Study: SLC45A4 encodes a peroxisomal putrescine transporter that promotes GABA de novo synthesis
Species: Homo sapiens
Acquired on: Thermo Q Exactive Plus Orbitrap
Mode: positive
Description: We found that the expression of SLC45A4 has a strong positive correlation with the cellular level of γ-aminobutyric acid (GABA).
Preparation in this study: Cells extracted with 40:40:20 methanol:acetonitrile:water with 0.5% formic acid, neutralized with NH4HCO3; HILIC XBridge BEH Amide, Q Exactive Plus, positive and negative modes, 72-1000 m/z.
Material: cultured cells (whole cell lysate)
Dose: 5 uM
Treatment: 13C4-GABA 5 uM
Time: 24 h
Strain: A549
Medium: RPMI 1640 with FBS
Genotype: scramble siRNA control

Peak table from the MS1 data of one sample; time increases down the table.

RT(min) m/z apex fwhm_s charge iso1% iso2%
6.97 112.087 5.0e4 16 - - -
6.97 237.088 5.0e4 13 - - -
6.97 327.850 3.9e4 38 - - -
6.98 131.082 3.2e4 52 - - -
6.98 255.047 4.2e4 4 - - -
6.98 178.637 3.3e4 8 - - -
6.99 95.107 4.3e4 9 - - -
6.99 183.032 4.0e4 18 - - -
6.99 100.087 7.5e4 29 - - -
6.99 157.974 7.0e4 21 - - -
6.99 188.103 3.8e4 4 - - -
7.00 206.991 1.5e5 21 - - -
7.00 335.094 6.4e4 9 - - -
7.00 265.176 6.0e4 18 - - -
7.00 204.123 3.5e4 12 - - -
7.00 166.054 2.3e5 22 - - -
7.00 234.613 1.1e5 12 - - -
7.00 139.988 4.7e4 18 - - -
7.01 177.105 5.4e4 9 - - -
7.01 163.641 3.7e4 8 - - -
7.02 204.995 2.6e5 22 - - -
7.02 168.656 2.4e5 15 - - -
7.02 176.152 1.7e5 14 2 19 -
7.02 158.165 1.1e5 30 - - -
7.02 194.627 6.7e4 12 - - -
7.02 84.081 4.8e4 16 - - -
7.02 217.110 3.7e4 4 - - -
7.02 181.981 7.0e4 23 - - -
7.02 202.994 5.6e4 23 - - -
7.02 188.195 3.6e4 11 - - -
7.03 162.642 1.1e5 15 - - -
7.03 203.622 1.1e5 11 - - -
7.03 183.024 8.2e4 17 - - -
7.03 286.942 5.9e4 33 - - -
7.03 158.972 5.0e4 18 - - -
7.03 229.962 3.5e4 6 - - -
7.03 158.996 1.7e5 19 - - -
7.03 223.058 4.5e4 17 - - -
7.03 98.072 3.1e4 2 - - -
7.04 223.008 1.6e5 27 - - -
7.04 101.071 1.1e5 17 - - -
7.04 139.018 5.1e4 15 - - -
7.04 193.115 3.9e4 8 - - -
7.04 245.042 3.2e4 7 - - -
7.04 198.989 1.4e5 26 - - -
7.04 184.971 4.0e4 12 - - -
7.04 159.970 3.1e4 7 - - -
7.05 141.005 1.7e5 19 - - -
7.05 185.045 9.0e4 21 - - -
7.05 141.998 3.6e4 6 - - -
7.05 112.978 3.6e4 12 - - -
7.05 141.138 3.1e4 3 - - -
7.06 260.044 1.2e5 15 - - -
7.06 90.111 9.1e4 21 - - -
7.06 182.026 9.1e4 15 - - -
7.06 204.015 7.1e4 14 - - -
7.06 163.968 5.9e4 17 - - -
7.06 196.627 3.6e4 5 - - -
7.06 106.086 1.8e5 53 - - -
7.06 322.989 5.3e4 13 - - -
7.06 323.039 4.6e4 9 - - -
7.06 145.133 4.3e4 52 - - -
7.06 183.011 4.3e4 14 - - -
7.07 206.077 2.3e5 22 - - -
7.07 357.038 7.4e4 14 - - -
7.07 571.931 4.3e4 8 - - -
7.07 391.086 4.2e4 14 - - -
7.07 197.132 3.8e4 6 - - -
7.07 76.076 3.2e4 12 - - -
7.07 175.001 1.2e5 17 - - -
7.07 297.990 1.0e5 10 - - -
7.07 373.015 8.0e4 14 - - -
7.07 339.017 4.8e4 10 - - -
7.07 97.992 4.0e4 15 - - -
7.07 407.064 3.7e4 11 - - -
7.07 281.029 3.1e4 4 - - -
7.08 185.021 2.4e5 19 - - -
7.08 218.033 1.4e5 16 - - -
7.08 183.061 9.7e4 14 - - -
7.08 143.995 9.1e4 18 - - -
7.08 176.996 5.0e4 17 - - -
7.08 455.018 4.7e4 18 - - -
7.08 282.013 4.3e4 12 - - -
7.08 439.041 4.2e4 18 - - -
7.08 379.993 3.9e4 8 - - -
7.08 201.026 1.9e5 17 - - -
7.08 199.039 1.2e5 16 - - -
7.08 186.043 1.2e5 18 - - -
7.08 202.056 9.8e4 17 - - -
7.08 196.619 9.2e4 15 - - -
7.08 219.017 6.0e4 14 - - -
7.09 338.967 9.4e4 14 - - -
7.09 227.069 7.9e4 17 - - -
7.09 154.005 7.4e4 16 - - -
7.09 404.992 4.0e4 22 - - -
7.10 125.025 5.1e4 20 - - -
7.10 142.035 1.6e5 18 - - -
7.10 554.904 5.3e4 9 - - -
7.10 177.007 4.8e4 14 - - -
7.10 150.105 4.2e4 16 - - -
7.10 208.075 3.7e4 14 - - -
7.10 166.107 3.5e4 52 - - -
7.11 92.071 9.0e4 39 - - -
7.11 167.055 6.8e4 18 - - -
7.11 420.970 5.1e4 24 - - -
7.11 329.243 3.7e4 36 - - -
7.11 240.180 8.5e4 146 - - -
7.11 127.123 3.1e4 8 - - -
7.12 168.052 5.1e4 17 - - -
7.14 232.169 3.9e4 97 - - -
7.19 294.154 1.6e5 336 - - -
7.19 322.185 1.5e5 92 - - -
7.20 388.211 2.1e5 75 - - -
7.20 229.962 3.1e4 14 - - -
7.22 130.069 6.4e4 10 - - -
7.22 144.102 3.8e4 29 - - -
7.22 285.188 3.2e4 40 - - -
7.23 431.384 1.4e5 33 - - -
7.23 135.085 5.4e4 8 - - -
7.24 436.341 1.2e5 30 - - -
7.24 136.091 2.0e5 10 - - -
7.25 200.201 1.0e5 108 - - -
7.25 167.106 3.8e4 47 - - -
7.25 184.920 3.6e4 17 - - -
7.26 372.065 3.1e4 22 - - -
7.26 187.107 6.2e4 14 - - -
7.27 416.373 7.3e4 49 - - -
7.27 389.214 5.4e4 58 - - -
7.27 437.345 3.8e4 25 - - -
7.28 184.889 7.7e4 18 - - -
7.28 141.066 3.7e4 35 - - -
7.29 200.128 5.6e4 59 - - -
7.29 156.102 4.5e4 128 - - -
7.29 284.185 1.8e5 81 - - -
7.29 102.055 7.1e4 26 - - -
7.29 164.029 6.0e4 20 - - -
7.29 166.086 5.2e4 684 - - -
7.29 117.066 4.0e4 45 - - -
7.29 265.955 3.5e4 16 - - -
7.29 252.144 3.3e4 44 - - -
7.30 89.071 9.9e4 52 - - -
7.30 324.216 4.7e4 37 - - -
7.30 338.341 4.5e4 67 - - -
7.30 432.387 3.9e4 30 - - -
7.30 262.165 3.7e4 48 - - -
7.31 125.071 7.6e4 504 - - -
7.31 273.253 5.2e4 31 - - -
7.31 332.149 1.7e5 352 - - -
7.31 244.190 8.5e4 108 - - -
7.31 87.056 5.6e4 56 - - -
7.31 189.970 4.2e4 31 - - -
7.31 278.131 3.2e4 86 - - -
7.32 344.157 4.9e4 109 - - -
7.32 310.201 3.2e4 36 - - -
7.33 74.061 7.9e4 56 - - -
7.33 228.195 2.2e5 100 - - -
7.33 315.122 8.9e4 121 - - -
7.34 280.175 3.7e4 48 - - -
7.35 226.180 1.2e5 102 - - -
7.35 198.185 4.6e4 79 - - -
7.35 268.211 3.1e4 43 - - -
7.36 247.057 1.3e5 8 - - -
7.36 269.039 4.9e4 8 - - -
7.36 147.080 4.2e4 42 - - -
7.36 229.199 3.2e4 38 - - -
7.37 149.060 1.7e5 99 - - -
7.37 291.021 3.8e4 7 - - -
7.37 208.169 3.4e4 108 - - -
7.37 169.133 3.3e4 108 - - -
7.39 347.021 3.7e4 22 - - -
7.39 315.044 3.4e4 9 - - -
7.39 111.055 3.1e4 47 - - -
7.40 80.948 3.1e4 38 - - -
7.41 205.010 1.0e5 14 - - -
7.41 445.002 3.4e4 10 - - -
7.41 280.996 2.2e5 21 - - -
7.41 162.907 1.5e5 40 - - -
7.41 265.018 1.0e5 22 - - -
7.42 399.177 5.7e4 21 - - -
7.42 262.924 3.5e4 13 - - -
7.42 194.102 3.5e4 17 - - -
7.43 224.042 7.9e4 19 - - -
7.43 362.998 7.1e4 18 - - -
7.43 283.033 6.1e4 12 - - -
7.43 320.988 3.9e4 19 - - -
7.43 245.002 3.1e4 14 - - -
7.43 168.154 1.8e5 8 2 16 -
7.43 183.015 1.6e5 19 - - -
7.43 76.040 1.1e5 14 - - -
7.43 195.624 1.0e5 8 - - -
7.43 299.010 7.7e4 8 - - -
7.43 198.993 6.7e4 15 - - -
7.43 175.119 6.0e4 14 - - -
7.43 174.087 4.2e4 9 - - -
7.43 78.040 3.8e4 12 - - -
7.43 157.133 3.6e4 55 - - -
7.44 123.007 2.7e5 14 - - -
7.44 240.019 1.4e5 16 - - -
7.44 239.665 9.7e4 10 - - -
7.44 228.971 4.4e4 10 - - -
